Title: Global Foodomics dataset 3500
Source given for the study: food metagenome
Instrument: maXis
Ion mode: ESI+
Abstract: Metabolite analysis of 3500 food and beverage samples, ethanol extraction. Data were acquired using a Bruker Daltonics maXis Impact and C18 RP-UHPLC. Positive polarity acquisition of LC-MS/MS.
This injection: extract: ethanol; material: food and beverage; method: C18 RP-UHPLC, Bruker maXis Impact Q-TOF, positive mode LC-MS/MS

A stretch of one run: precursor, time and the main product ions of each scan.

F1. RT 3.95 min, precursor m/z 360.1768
15-50%: 99.0463,133.0865,161.0676,163.0766,261.1353,303.1484,331.1710,335.6572,347.1712,349.1818,358.1678
>50%: 305.1568,357.6662,360.1780

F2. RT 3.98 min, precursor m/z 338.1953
15-50%: 133.0832,149.0114,167.0206,196.0869,218.0997,233.0695,240.1182,249.1164,303.1088,315.1606
>50%: 207.0555,251.0869,277.1007

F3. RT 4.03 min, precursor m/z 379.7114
15-50%: 133.0850,161.0663,163.0315,183.0772,204.0863,233.0709,251.0799,260.1152,261.1324,277.0944,303.1375,305.1552,331.1700,375.2028
>50%: 89.0615,347.1700,349.1858,357.1678

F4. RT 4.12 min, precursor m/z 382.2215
<4%: 89.0608,178.1224,193.1251,205.1318,211.1302,212.0978,230.1063,248.1179,257.1199,293.1957,367.2296
4-15%: 72.0825,157.1428,184.1538
>50%: 156.1396,183.1500

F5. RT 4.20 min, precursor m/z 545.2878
<4%: 151.0175
4-15%: 89.0609,133.0884,217.1048,261.1317,305.1614,337.1071,349.1854,393.2080,437.2368,542.7783,543.2799,543.7716
15-50%: 542.2756
>50%: 545.2863

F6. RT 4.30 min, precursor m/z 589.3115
<4%: 137.0609,177.1156,217.1031,305.1609,350.1871,394.2089,564.2897,587.8035
4-15%: 89.0615,133.0860,261.1319,349.1841,393.2072,437.2365,586.8052,587.3052
15-50%: 586.3044
>50%: 589.3121

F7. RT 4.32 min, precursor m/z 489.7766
15-50%: 99.0435,131.0692,134.8728,144.0743,166.0900,177.1144,305.1627,349.1820,375.2011,391.1997,393.2112,435.2262,437.2327,438.2487,463.2447,479.2516
>50%: 89.0600,133.0863

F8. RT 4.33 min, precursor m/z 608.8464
4-15%: 111.0435,217.1080,239.1504,283.1717,287.1488,331.1765,375.2018,394.2132,525.2905
15-50%: 89.0611,177.1139,261.1293,305.1568,349.1836,393.2107,437.2342,481.2608
>50%: 133.0866

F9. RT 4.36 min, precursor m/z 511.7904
15-50%: 99.0428,122.0653,166.0886,277.0938,385.0439,391.1985,393.2173,435.2253,437.2292,479.2376,481.2540,507.2840
>50%: 89.0595,111.0439,133.0860,144.0777,177.1137,333.0612

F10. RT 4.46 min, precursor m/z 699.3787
<4%: 134.0872,177.1131,261.1309,305.1588,349.1823,438.2401,569.3132,697.8707
4-15%: 89.0611,133.0866,393.2104,437.2342,481.2609,525.2891,697.3717
15-50%: 696.3668,696.8721
>50%: 699.3781

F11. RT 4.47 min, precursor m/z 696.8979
4-15%: 144.0807,155.0710,199.0999,221.1375,239.1506,261.1360,331.1791,482.2660
15-50%: 89.0602,177.1108,305.1588,349.1819,393.2135,437.2375,481.2610,525.2885,569.3162
>50%: 133.0866

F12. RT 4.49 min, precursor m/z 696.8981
4-15%: 87.0456,111.0439,137.0600,195.1278,261.1308,283.1754,287.1501,375.1978,393.2110,569.3165
15-50%: 155.0692,177.1124,305.1535,437.2375,481.2649,525.2874
>50%: 89.0610,133.0856

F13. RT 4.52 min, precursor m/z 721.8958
4-15%: 155.0732,175.0995,177.1116,261.1303,305.1588,349.1820,393.2076,437.2394,481.2603,525.2852,569.3158,719.3805,719.8876
15-50%: 89.0603,133.0858,718.3865,718.8796
>50%: 721.8923

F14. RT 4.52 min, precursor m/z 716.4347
4-15%: 87.0494,131.0709,155.0735,195.1205,221.1351,239.1475
15-50%: 177.1132,283.1765,287.1495,305.1600,349.1846,393.2097,437.2323,481.2582,525.2881,569.3153
>50%: 89.0607,133.0867

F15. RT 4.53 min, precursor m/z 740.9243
4-15%: 134.0912,155.0733,175.0986,221.1360,283.1767,287.1461,331.1775,375.2035
15-50%: 89.0613,177.1134,305.1598,349.1812,393.2055,437.2278,481.2647,525.2886,569.3145
>50%: 133.0867

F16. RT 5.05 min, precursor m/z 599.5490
<4%: 337.1175,460.4177
4-15%: 140.1463,199.1335
>50%: 599.5502

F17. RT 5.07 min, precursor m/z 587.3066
4-15%: 200.1385,558.0226
15-50%: 199.1358
>50%: 587.3037

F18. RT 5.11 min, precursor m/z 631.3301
<4%: 133.0871,200.1357
4-15%: 199.1336
>50%: 631.3293

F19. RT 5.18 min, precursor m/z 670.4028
<4%: 89.0587,109.0994,111.0467,133.0899,155.0699,200.1095,201.1451,243.1571,459.2649,635.3708
4-15%: 200.1378,623.0327
15-50%: 622.0275
>50%: 199.1339

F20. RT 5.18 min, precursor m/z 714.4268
<4%: 89.0608,99.0426,111.0443,155.0697,177.1124,195.1187,243.1585,287.1503,305.1554,331.2157,375.2079,375.2440,679.3923,680.3964,714.4261
4-15%: 133.0859,200.1373
>50%: 199.1334

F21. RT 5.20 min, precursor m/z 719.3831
<4%: 133.0866,155.0670,200.1369,201.1412
15-50%: 199.1340
>50%: 719.3824

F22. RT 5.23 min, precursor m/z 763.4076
<4%: 133.0853,177.1125,185.1177,200.1361,201.1391,760.4594
4-15%: 199.1335
>50%: 763.4086

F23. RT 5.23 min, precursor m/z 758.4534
<4%: 87.0442,89.0611,109.1030,111.0428,125.0602,155.0704,175.0975,243.1245,243.1614,261.1352,503.2882,724.4117
4-15%: 133.0854,177.1125,200.1378,723.4119,758.4495
>50%: 199.1335

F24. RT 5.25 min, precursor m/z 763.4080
<4%: 89.0626,99.0465,109.1027,133.0868,155.0750,177.1138,183.1383,197.1144,201.1389,213.1506,221.1377,225.1514,243.1619,331.2172,683.4224
4-15%: 200.1365
15-50%: 199.1340
>50%: 763.4092

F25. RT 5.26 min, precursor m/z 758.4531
<4%: 87.0448,89.0604,109.1014,111.0434,131.0722,177.1134,200.1088,287.1922,331.2057,459.2607,723.4120,724.4183
4-15%: 133.0867,155.0721,200.1370,758.4504
>50%: 199.1338

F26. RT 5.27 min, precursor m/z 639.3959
<4%: 89.0620,131.0690,137.0630,155.1059,173.1211,177.1140,225.1525,243.1227,287.1520,393.2078,437.2368,622.0192,636.3705,637.3694
4-15%: 109.1011,133.0868
15-50%: 200.1371
>50%: 199.1333

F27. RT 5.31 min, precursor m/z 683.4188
<4%: 87.0462,119.0852,131.0697,134.0902,155.0706,155.1081,173.1184,183.1394,225.1495,243.1263,287.1507,375.2026
4-15%: 89.0620,109.1022,133.0864,177.1138
15-50%: 200.1371
>50%: 199.1332

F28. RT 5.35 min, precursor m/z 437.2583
<4%: 87.0459,89.0615,99.0454,110.1071,155.1087,161.0662,173.1180,181.0340,201.1468,207.0577,233.0755,434.2205,435.2200
4-15%: 111.0439,133.0866,200.1370
15-50%: 109.1024
>50%: 199.1351

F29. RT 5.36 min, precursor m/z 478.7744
<4%: 87.0461,99.0437,119.0865,122.0676,137.0970,155.0703,155.1092,177.1116,201.1392,233.0706,305.1600,321.1190,391.1959
4-15%: 89.0615,133.0863,200.1360
15-50%: 109.1017
>50%: 199.1337

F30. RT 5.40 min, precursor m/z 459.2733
<4%: 133.0867,137.1002,155.1081,161.0645,173.1201,174.0735,177.1125,347.1718
4-15%: 89.0595
15-50%: 109.1017,200.1380
>50%: 199.1342

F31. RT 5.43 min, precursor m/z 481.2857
<4%: 67.0544,110.1038,131.0005,155.1133,177.1163,196.0870,347.1749
4-15%: 89.0613,133.0867,174.0751
15-50%: 109.1022,200.1366
>50%: 199.1332

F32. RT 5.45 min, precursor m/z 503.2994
<4%: 87.0449,120.0872,173.1162,177.1136,196.0912,243.1579
4-15%: 89.0605,109.1008,133.0878,200.1367
>50%: 199.1332

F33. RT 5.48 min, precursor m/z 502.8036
<4%: 67.0545,137.0985,173.1179
4-15%: 89.0614,109.1007,133.0923,155.1084
15-50%: 200.1377
>50%: 199.1337

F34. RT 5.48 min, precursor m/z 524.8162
<4%: 137.0977,173.1218,177.1117,522.2672
4-15%: 89.0617,109.1026,133.0836,155.1076,200.1349
>50%: 199.1339

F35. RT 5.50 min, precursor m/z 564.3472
<4%: 99.0459,177.0535,213.1447,337.1068
4-15%: 89.0610,109.1003,133.0845,177.1126,200.1180
15-50%: 200.1386
>50%: 199.1339

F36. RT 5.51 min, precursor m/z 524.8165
<4%: 89.0599
4-15%: 109.1039,133.0879,155.1103,200.1384,221.1381,225.1503
>50%: 199.1338

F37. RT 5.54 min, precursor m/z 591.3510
4-15%: 89.0624,109.1031,111.0420,133.0878,155.1094,200.1376
>50%: 199.1331

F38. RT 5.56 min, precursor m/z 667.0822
<4%: 134.0877,665.3790
4-15%: 89.0623,109.1031,131.0769,133.0890,177.1126,213.1524,481.2618,635.3539
15-50%: 199.1346,623.0300
>50%: 622.0275

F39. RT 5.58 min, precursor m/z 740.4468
4-15%: 109.1004,111.0448,135.1200,177.1127,200.1316,226.1508,331.1736,705.4115,737.3780
15-50%: 133.0867,199.1343,213.1503,737.4272,738.4321
>50%: 225.1498

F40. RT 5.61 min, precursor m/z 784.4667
<4%: 111.0447,135.1149,169.1217,261.1335,485.2689
4-15%: 89.0588,133.0858,199.1331,214.1517,269.1749,331.1761,749.4153,781.4070,782.4547
15-50%: 213.1487,226.1541,781.4539
>50%: 225.1492

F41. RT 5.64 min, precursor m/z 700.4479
<4%: 87.0445,644.0090,665.4187,697.3812
4-15%: 89.0609,133.0886,135.1189,169.1210,177.1102,226.1542,227.1573,269.1695,700.4459
15-50%: 199.1351
>50%: 225.1494

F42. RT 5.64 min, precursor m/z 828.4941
4-15%: 87.0454,89.0611,99.0443,133.0868,137.0570,155.0737,163.1098,177.1115,199.0962,331.1793,793.4584,825.4323,826.4880
15-50%: 199.1350,213.1505,226.1540,825.4805
>50%: 225.1497

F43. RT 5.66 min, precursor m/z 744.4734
<4%: 145.1000,163.1105,169.1246,184.0729,213.1533,269.1751,709.4341,741.3970
4-15%: 89.0593,133.0883,135.1190,177.1118,199.1327,742.4005,744.4745
15-50%: 226.1522
>50%: 225.1496

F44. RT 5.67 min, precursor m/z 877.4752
<4%: 175.0949,177.1131,200.1378,481.2571,873.5297,874.4815
4-15%: 133.0879,155.0718,213.1469,226.1541,229.1447
15-50%: 199.1351,225.1487
>50%: 877.4766

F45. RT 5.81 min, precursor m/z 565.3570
4-15%: 225.1522,562.3163,563.3008
15-50%: 199.1344,213.1491
>50%: 563.3752

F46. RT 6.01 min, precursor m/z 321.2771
4-15%: 127.0728,139.0731,210.1543,321.2803
>50%: 209.1523

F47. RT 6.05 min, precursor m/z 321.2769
4-15%: 127.0732,139.0734,210.1547,321.2784
>50%: 209.1519

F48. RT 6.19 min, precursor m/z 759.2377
<4%: 190.1323,437.2416
4-15%: 133.0853,200.1351
15-50%: 184.0746,199.1346,392.1180
>50%: 391.1177

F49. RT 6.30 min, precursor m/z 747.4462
<4%: 135.0800,744.9031
4-15%: 133.0872,184.0745,190.1311,415.2122,437.1376,743.9175,744.4219
15-50%: 199.1329,438.1985
>50%: 437.1939

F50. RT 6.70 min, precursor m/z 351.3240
4-15%: 158.9986
15-50%: 239.1999,351.3257
>50%: 127.0739

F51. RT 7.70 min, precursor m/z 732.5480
<4%: 134.0883,185.0812,371.2294,459.2823
4-15%: 87.0447,178.1187,221.1384,548.3357,730.4313,732.5519
15-50%: 89.0608,133.0865,177.1116,547.3325
>50%: 184.0749

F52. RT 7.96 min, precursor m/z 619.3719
<4%: 248.9828,373.9637,559.0179,619.3666
4-15%: 289.9444,331.9568,351.9624,353.9573,413.9759,415.9738,457.9848,541.0104
15-50%: 393.9716,455.9874,475.9937,477.9892,558.0167
>50%: 540.0052

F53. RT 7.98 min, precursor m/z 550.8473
4-15%: 347.1677
15-50%: 256.2330
>50%: 255.2317

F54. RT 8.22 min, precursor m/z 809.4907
<4%: 155.0705,265.2585,311.2872,349.1858,481.2594,525.2909,787.4763,806.5610
4-15%: 133.0864,185.0774,310.2837,623.5012,806.4756,806.9777,807.4808
>50%: 184.0742,309.2796,809.4870

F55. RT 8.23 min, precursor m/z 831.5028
<4%: 89.0612,305.1581,349.1856,393.2071,481.2625,525.2886,691.3497,809.4977
4-15%: 133.0863,177.1133,185.0787,828.4977,828.9901,829.4894
15-50%: 310.2834
>50%: 184.0743,309.2809,831.4983

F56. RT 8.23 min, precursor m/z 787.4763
<4%: 89.0618,177.1121,311.2870,481.2642,765.4581,785.4563,785.9710
4-15%: 133.0856,185.0787,310.2814,603.5388,784.4674,784.5771,784.9700,785.5892
>50%: 184.0742,309.2800,787.4734

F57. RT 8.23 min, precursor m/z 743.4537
<4%: 177.1147,185.0775,313.2741,364.2613,741.4537
4-15%: 133.0862,306.2819,308.2939,310.2824,385.2728,599.5057,600.5099,603.5262,740.4375,740.9414
15-50%: 309.2787,743.4475
>50%: 184.0740

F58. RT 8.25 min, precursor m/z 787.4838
<4%: 89.0597,177.1135,265.2541,305.1595,309.2209,481.2628,603.5372,647.3304
4-15%: 133.0850,185.0784,310.2829,784.4631,784.5833,784.9666,785.5851
15-50%: 309.2805
>50%: 184.0744,787.4725

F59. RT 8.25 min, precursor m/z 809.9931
<4%: 89.0596,177.1128,265.2500,481.2617,525.2903,624.5088,743.4423,787.4743,806.4747,806.9744,807.4811
4-15%: 133.0859,185.0774,310.2845,623.5008
15-50%: 309.2798,809.9886
>50%: 184.0748

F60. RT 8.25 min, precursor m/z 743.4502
<4%: 89.0586,133.0884,364.2626,481.2628,600.5068,603.5438
4-15%: 185.0778,306.2801,308.2941,310.2836,313.2755,385.2716,599.5029,740.4415,740.9380
15-50%: 309.2794
>50%: 184.0744,743.4468
